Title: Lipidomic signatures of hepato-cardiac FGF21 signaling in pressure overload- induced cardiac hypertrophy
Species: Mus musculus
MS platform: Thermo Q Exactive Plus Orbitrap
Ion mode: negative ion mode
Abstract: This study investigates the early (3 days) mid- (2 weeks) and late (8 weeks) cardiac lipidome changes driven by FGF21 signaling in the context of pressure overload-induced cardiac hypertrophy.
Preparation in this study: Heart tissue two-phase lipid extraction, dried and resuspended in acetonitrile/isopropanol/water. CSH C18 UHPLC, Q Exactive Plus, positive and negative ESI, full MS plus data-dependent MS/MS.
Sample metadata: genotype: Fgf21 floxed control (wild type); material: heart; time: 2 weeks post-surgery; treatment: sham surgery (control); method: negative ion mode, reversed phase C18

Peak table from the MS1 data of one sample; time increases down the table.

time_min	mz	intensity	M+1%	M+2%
12.49	768.5567	1.9e5	42	-
12.51	1233.7368	7.0e4	72	-
12.51	182.9864	6.9e4	-	-
12.51	966.5030	6.4e4	-	-
12.53	967.5014	1.4e5	66	-
12.53	245.0041	8.6e4	-	-
12.53	845.5908	8.1e4	-	-
12.53	413.0061	6.7e4	-	-
12.54	918.4978	6.5e4	-	-
12.59	287.9040	2.0e5	-	-
12.59	332.8275	1.9e5	-	-
12.59	229.8613	1.4e5	-	-
12.59	216.8456	9.1e4	-	-
12.59	212.9973	8.5e4	-	-
12.59	243.9136	7.5e4	-	-
12.60	230.9883	9.2e4	-	-
12.60	284.9971	6.8e4	-	-
12.63	359.8463	1.4e5	-	-
12.65	334.8245	6.7e4	-	-
12.66	212.9102	3.5e5	-	-
12.66	220.9838	8.0e4	-	-
12.66	245.0041	6.6e4	-	-
12.67	212.9974	8.6e4	-	-
12.67	363.0096	7.3e4	-	-
12.69	301.9561	1.6e5	-	-
12.70	339.0090	1.0e5	-	-
12.70	210.9162	7.3e4	-	-
12.73	222.8840	1.2e5	-	-
12.73	245.0042	7.7e4	-	-
12.75	230.9880	7.7e4	-	-
12.76	802.5775	3.0e5	77	30
12.76	287.0127	7.8e4	-	-
12.76	649.4554	6.7e4	-	-
12.77	908.6409	2.3e5	54	-
12.78	212.9974	8.5e4	-	-
12.79	245.0043	7.6e4	-	-
12.81	402.8817	7.0e4	-	-
12.82	764.5614	7.3e4	-	-
12.83	219.8323	1.1e5	-	-
12.85	200.8506	8.8e4	-	-
12.87	199.8503	3.4e5	-	-
12.87	202.8565	1.9e5	-	-
12.87	401.8814	1.8e5	-	-
12.87	349.8174	9.4e4	-	-
12.87	243.9530	8.2e4	-	-
12.88	259.9012	2.6e5	-	-
12.88	322.7984	7.8e4	-	-
12.88	821.5918	6.3e4	-	-
12.89	358.8485	7.8e4	-	-
12.89	456.8333	6.5e4	-	-
12.89	227.9067	6.4e4	-	-
12.90	256.9065	1.1e5	-	-
12.92	245.0043	8.6e4	-	-
12.92	244.8972	7.0e4	-	-
12.92	217.8777	6.6e4	-	-
12.93	283.0014	1.1e5	-	-
12.93	260.8992	6.6e4	-	-
12.95	161.9125	7.1e4	-	-
12.95	467.0339	6.5e4	-	-
12.95	243.8993	6.3e4	-	-
12.96	365.0048	6.4e4	-	-
12.98	247.0000	1.3e5	-	-
12.98	319.0028	9.3e4	-	-
12.98	515.0518	7.2e4	-	-
12.98	344.9984	7.2e4	-	-
12.98	281.0057	7.0e4	-	-
12.99	914.6048	2.1e5	63	25
12.99	265.0108	9.4e4	-	-
12.99	479.0340	8.9e4	-	-
12.99	230.9882	8.7e4	-	-
12.99	164.9958	8.2e4	-	-
12.99	537.0181	7.3e4	-	-
12.99	451.0029	7.2e4	-	-
12.99	615.0463	7.2e4	-	-
12.99	483.0456	7.0e4	-	-
12.99	207.0043	6.8e4	-	-
12.99	690.4784	6.5e4	-	-
13.00	704.5459	2.0e5	49	-
13.00	626.5295	1.9e5	35	-
13.00	170.9864	1.4e5	-	-
13.00	333.0188	9.8e4	-	-
13.00	748.5414	9.2e4	-	-
13.00	499.0211	7.6e4	-	-
13.00	597.0557	7.2e4	-	-
13.00	295.0016	7.2e4	-	-
13.00	493.0308	6.8e4	-	-
13.00	431.0329	6.3e4	-	-
13.01	262.9953	9.6e4	-	-
13.01	401.0060	9.3e4	-	-
13.01	453.0184	7.8e4	-	-
13.01	583.0399	7.8e4	-	-
13.01	307.0026	7.7e4	-	-
13.01	253.0106	6.8e4	-	-
13.01	517.0312	6.5e4	-	-
13.01	219.0045	6.5e4	-	-
13.01	549.0378	6.3e4	-	-
13.02	662.5743	1.6e5	49	-
13.02	218.9881	1.5e5	-	-
13.02	415.0217	1.0e5	-	-
13.02	369.0361	9.3e4	-	-
